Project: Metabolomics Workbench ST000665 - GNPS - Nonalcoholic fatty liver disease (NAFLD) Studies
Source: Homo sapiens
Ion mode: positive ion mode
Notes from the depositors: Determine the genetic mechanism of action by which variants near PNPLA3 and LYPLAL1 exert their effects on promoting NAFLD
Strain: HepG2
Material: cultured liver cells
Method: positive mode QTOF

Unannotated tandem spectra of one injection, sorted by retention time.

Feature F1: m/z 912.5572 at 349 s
- > 30 %: 912.561, 718.537
- 5–30 %: 854.565, 184.073

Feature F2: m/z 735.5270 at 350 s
- > 30 %: 730.537, 718.536, 184.073
- 5–30 %: 719.540, 693.440, 681.444, 569.457, 557.451, 550.486, 187.082, 186.077, 185.075
- ≤ 5 %: 731.527, 720.536, 125.000

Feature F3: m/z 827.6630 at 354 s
- > 30 %: 809.587, 769.562, 184.073
- 5–30 %: 768.548, 627.529, 185.077

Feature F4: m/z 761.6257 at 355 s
- > 30 %: 703.570
- 5–30 %: 184.073

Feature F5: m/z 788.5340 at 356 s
- > 30 %: 788.535, 730.533, 647.498, 603.531
- 5–30 %: 184.073
- ≤ 5 %: 770.556

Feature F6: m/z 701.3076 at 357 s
- > 30 %: 560.471, 184.073
- 5–30 %: 559.468, 539.516
- ≤ 5 %: 299.259

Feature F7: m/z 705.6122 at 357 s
- > 30 %: 185.077, 184.074
- 5–30 %: 703.318, 687.568, 186.079, 125.001

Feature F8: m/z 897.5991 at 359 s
- > 30 %: 703.572
- 5–30 %: 897.595, 184.074

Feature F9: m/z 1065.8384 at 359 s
- > 30 %: 1065.842, 725.556, 703.574
- 5–30 %: 704.582, 666.479, 184.074
- ≤ 5 %: 542.491

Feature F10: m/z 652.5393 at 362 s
- > 30 %: 617.508, 339.288
- 5–30 %: 652.532, 599.501, 353.269, 335.260, 313.278, 311.260, 261.216, 243.207
- ≤ 5 %: 635.508

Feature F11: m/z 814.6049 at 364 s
- > 30 %: 756.549
- 5–30 %: 629.542, 184.073

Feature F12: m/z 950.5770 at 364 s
- > 30 %: 756.548
- 5–30 %: 950.571, 184.073

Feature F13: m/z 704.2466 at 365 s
- > 30 %: 184.073
- 5–30 %: 686.564, 185.076
- ≤ 5 %: 125.000

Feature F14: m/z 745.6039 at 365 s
- > 30 %: 185.076, 184.073
- 5–30 %: 743.163
- ≤ 5 %: 125.000

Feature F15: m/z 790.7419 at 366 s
- > 30 %: 732.549, 369.351
- 5–30 %: 649.508, 605.535, 404.388, 184.073

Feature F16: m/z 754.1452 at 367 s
- > 30 %: 695.451, 571.467
- 5–30 %: 734.562, 733.559, 732.545, 613.502, 549.485, 184.073, 146.982

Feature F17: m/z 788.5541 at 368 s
- > 30 %: 730.535, 647.500, 603.531
- 5–30 %: 184.073

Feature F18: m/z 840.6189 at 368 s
- > 30 %: 782.566
- 5–30 %: 840.614, 184.072
- ≤ 5 %: 808.586

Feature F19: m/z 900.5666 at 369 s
- > 30 %: 706.532
- 5–30 %: 900.565, 732.552, 184.073

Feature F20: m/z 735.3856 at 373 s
- > 30 %: 186.078, 185.077, 184.074
- 5–30 %: 732.548, 720.552
- ≤ 5 %: 733.206, 187.081

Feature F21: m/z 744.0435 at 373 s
- > 30 %: 733.552, 732.549, 184.073
- 5–30 %: 744.044, 695.458, 571.466
- ≤ 5 %: 696.460

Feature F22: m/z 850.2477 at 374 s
- > 30 %: 850.248, 371.101, 355.069
- 5–30 %: 815.211, 577.120, 519.143, 445.118, 429.086, 415.039, 341.018, 281.051, 266.999
- ≤ 5 %: 832.568, 733.549, 503.110, 297.076, 223.060, 184.071

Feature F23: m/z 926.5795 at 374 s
- > 30 %: 732.550
- 5–30 %: 926.576, 184.074

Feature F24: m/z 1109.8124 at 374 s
- > 30 %: 754.533, 733.554, 732.550
- 5–30 %: 1109.815, 755.539, 721.557, 720.552, 184.074
- ≤ 5 %: 695.461

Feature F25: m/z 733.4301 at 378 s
- > 30 %: 185.075, 184.073
- 5–30 %: 731.201, 184.963, 184.851, 125.000
- ≤ 5 %: 497.340, 86.098

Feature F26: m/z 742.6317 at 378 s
- > 30 %: 601.506
- 5–30 %: 734.550, 733.550, 732.548, 600.501, 599.501, 184.073
- ≤ 5 %: 735.560

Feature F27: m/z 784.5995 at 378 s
- > 30 %: 185.076, 184.073
- 5–30 %: 782.059, 186.077

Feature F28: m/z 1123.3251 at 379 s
- > 30 %: 782.565, 732.545
- 5–30 %: 1123.318, 781.556, 780.546, 759.568, 758.563, 755.547, 755.523, 754.524, 733.551, 721.555, 720.547, 184.073
- ≤ 5 %: 756.533, 734.564

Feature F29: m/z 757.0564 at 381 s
- > 30 %: 184.074
- 5–30 %: 755.536, 754.533, 733.555, 732.549, 185.077
- ≤ 5 %: 695.458

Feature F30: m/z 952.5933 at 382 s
- > 30 %: 758.566
- 5–30 %: 952.592, 184.074

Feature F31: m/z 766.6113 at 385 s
- > 30 %: 758.568, 625.516
- 5–30 %: 184.073

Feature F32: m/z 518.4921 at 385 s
- > 30 %: 518.489, 262.252
- 5–30 %: 500.481, 483.428, 280.262, 264.265, 250.254

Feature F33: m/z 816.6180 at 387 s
- > 30 %: 758.566
- 5–30 %: 816.614, 631.555, 184.073

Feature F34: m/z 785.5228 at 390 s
- > 30 %: 185.076, 184.073
- 5–30 %: 783.067, 184.963, 125.000

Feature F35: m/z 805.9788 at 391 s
- > 30 %: 747.568, 184.073
- 5–30 %: 786.593, 785.581, 784.584, 747.492, 746.565, 623.495
- ≤ 5 %: 185.075

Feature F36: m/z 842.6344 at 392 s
- > 30 %: 784.580
- 5–30 %: 842.630, 184.073

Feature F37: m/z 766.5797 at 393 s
- > 30 %: 625.513
- 5–30 %: 627.155, 339.288
- ≤ 5 %: 627.535, 627.350, 626.568, 330.279, 203.179

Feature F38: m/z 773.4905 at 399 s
- > 30 %: 185.076, 184.073
- 5–30 %: 771.104, 125.000

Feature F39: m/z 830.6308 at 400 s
- > 30 %: 830.626, 772.580
- 5–30 %: 184.073

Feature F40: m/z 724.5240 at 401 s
- > 30 %: 724.522
- 5–30 %: 583.508, 390.277, 364.260, 363.289, 362.245, 361.273, 335.258
- ≤ 5 %: 706.546, 706.503, 563.499, 484.270, 464.307, 292.301, 271.246, 266.285, 243.211, 177.167

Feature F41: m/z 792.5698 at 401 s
- > 30 %: 734.568, 651.533
- 5–30 %: 365.305, 184.073

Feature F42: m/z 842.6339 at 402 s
- > 30 %: 784.582
- 5–30 %: 842.629, 184.073
- ≤ 5 %: 657.580

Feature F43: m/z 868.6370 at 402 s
- > 30 %: 810.597
- 5–30 %: 868.649, 184.074

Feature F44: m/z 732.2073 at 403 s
- > 30 %: 184.073
- 5–30 %: 591.522, 590.518
- ≤ 5 %: 185.076

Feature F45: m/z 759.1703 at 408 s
- > 30 %: 184.073
- 5–30 %: 185.076

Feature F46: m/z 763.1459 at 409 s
- > 30 %: 185.077, 184.074
- 5–30 %: 760.582, 748.582, 186.078
- ≤ 5 %: 125.001

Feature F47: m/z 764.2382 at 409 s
- > 30 %: 186.078, 185.076, 184.074
- 5–30 %: 762.591, 761.587, 760.581, 750.586, 749.584, 748.578, 187.081

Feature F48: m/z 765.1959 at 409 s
- > 30 %: 186.077, 185.076, 184.074
- 5–30 %: 762.579, 761.570, 760.590, 751.587, 749.574, 624.502, 187.081, 125.000
- ≤ 5 %: 761.605, 580.525, 188.083

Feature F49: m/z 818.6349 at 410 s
- > 30 %: 760.581
- 5–30 %: 818.626, 677.548, 184.073
- ≤ 5 %: 810.592

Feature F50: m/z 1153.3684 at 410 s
- > 30 %: 786.595, 760.581
- 5–30 %: 761.586, 184.073
- ≤ 5 %: 787.605

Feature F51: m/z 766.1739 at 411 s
- > 30 %: 625.519
- 5–30 %: 184.072
- ≤ 5 %: 748.576, 186.076

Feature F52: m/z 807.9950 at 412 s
- > 30 %: 788.601, 787.601, 786.596, 184.073
- 5–30 %: 185.076
- ≤ 5 %: 625.520

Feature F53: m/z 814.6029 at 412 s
- > 30 %: 814.607
- 5–30 %: 629.544, 184.073
- ≤ 5 %: 810.585, 673.518, 341.300, 187.082, 186.077, 185.076

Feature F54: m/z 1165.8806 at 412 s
- > 30 %: 786.599, 761.590, 760.579
- 5–30 %: 1165.863, 811.601, 810.596, 787.597, 785.580, 784.578, 783.566, 762.592, 750.585, 184.073
- ≤ 5 %: 749.595

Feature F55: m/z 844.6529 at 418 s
- > 30 %: 786.597
- 5–30 %: 844.650, 184.073

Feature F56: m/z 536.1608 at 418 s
- > 30 %: 536.163, 503.104, 281.051
- 5–30 %: 519.136, 415.036, 341.017, 326.965, 299.059, 265.020, 221.084, 147.066
- ≤ 5 %: 223.065

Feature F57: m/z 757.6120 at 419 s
- > 30 %: 616.536
- 5–30 %: 615.531, 184.073

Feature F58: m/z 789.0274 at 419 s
- > 30 %: 185.077, 184.074
- 5–30 %: 786.599, 774.597, 186.078
- ≤ 5 %: 125.000

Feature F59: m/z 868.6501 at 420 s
- > 30 %: 810.596
- 5–30 %: 868.652, 769.552, 683.596, 628.534, 184.073

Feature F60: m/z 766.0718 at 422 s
- > 30 %: 625.517, 603.529
- 5–30 %: 745.566, 744.548, 723.498, 628.539, 627.531, 604.533, 339.290, 308.295, 184.074, 164.007
- ≤ 5 %: 745.527, 265.250

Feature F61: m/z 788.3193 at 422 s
- > 30 %: 185.076, 184.073
- 5–30 %: 786.070, 186.078
- ≤ 5 %: 125.000

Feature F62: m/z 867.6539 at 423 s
- > 30 %: 768.550, 627.530
- 5–30 %: 867.654, 807.500, 764.457, 341.304

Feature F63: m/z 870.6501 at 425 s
- > 30 %: 812.613
- 5–30 %: 870.661, 184.074

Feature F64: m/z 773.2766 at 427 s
- > 30 %: 632.551, 631.551, 184.073
- 5–30 %: 768.548, 760.579, 630.547, 627.527, 604.534, 578.515, 341.304, 185.077
- ≤ 5 %: 603.532

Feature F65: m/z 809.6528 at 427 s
- > 30 %: 809.641, 184.073
- 5–30 %: 750.507, 626.517
- ≤ 5 %: 788.603, 787.604, 786.603, 668.553, 625.519, 604.535, 146.983

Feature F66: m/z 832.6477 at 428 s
- > 30 %: 774.595
- 5–30 %: 832.642, 184.073

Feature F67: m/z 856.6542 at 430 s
- > 30 %: 856.650, 798.593
- 5–30 %: 757.554, 616.532, 184.072
- ≤ 5 %: 628.535

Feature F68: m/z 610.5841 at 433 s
- > 30 %: 575.494, 338.278, 312.262
- 5–30 %: 593.503, 341.297, 340.293, 339.281, 337.273, 313.264, 311.258, 59.063
- ≤ 5 %: 537.535

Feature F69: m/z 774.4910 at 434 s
- > 30 %: 184.073
- 5–30 %: 772.115, 577.517, 339.289, 313.274, 184.963, 125.000
- ≤ 5 %: 595.524

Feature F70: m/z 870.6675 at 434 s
- > 30 %: 812.613
- 5–30 %: 870.665, 184.073

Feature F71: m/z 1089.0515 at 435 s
- > 30 %: 1089.059, 537.534
- 5–30 %: 552.532, 534.522

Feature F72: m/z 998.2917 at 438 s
- > 30 %: 998.283
- 5–30 %: 963.248, 503.111, 445.118, 429.086, 371.099, 355.069, 341.016, 281.050
- ≤ 5 %: 981.568, 803.611, 762.593, 762.561, 519.154, 519.131, 359.024, 267.002, 223.063

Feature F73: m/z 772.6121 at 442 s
- > 30 %: 631.551
- 5–30 %: 630.551, 629.546, 343.310, 342.307, 341.303

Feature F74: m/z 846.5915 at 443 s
- > 30 %: 788.611
- 5–30 %: 184.073
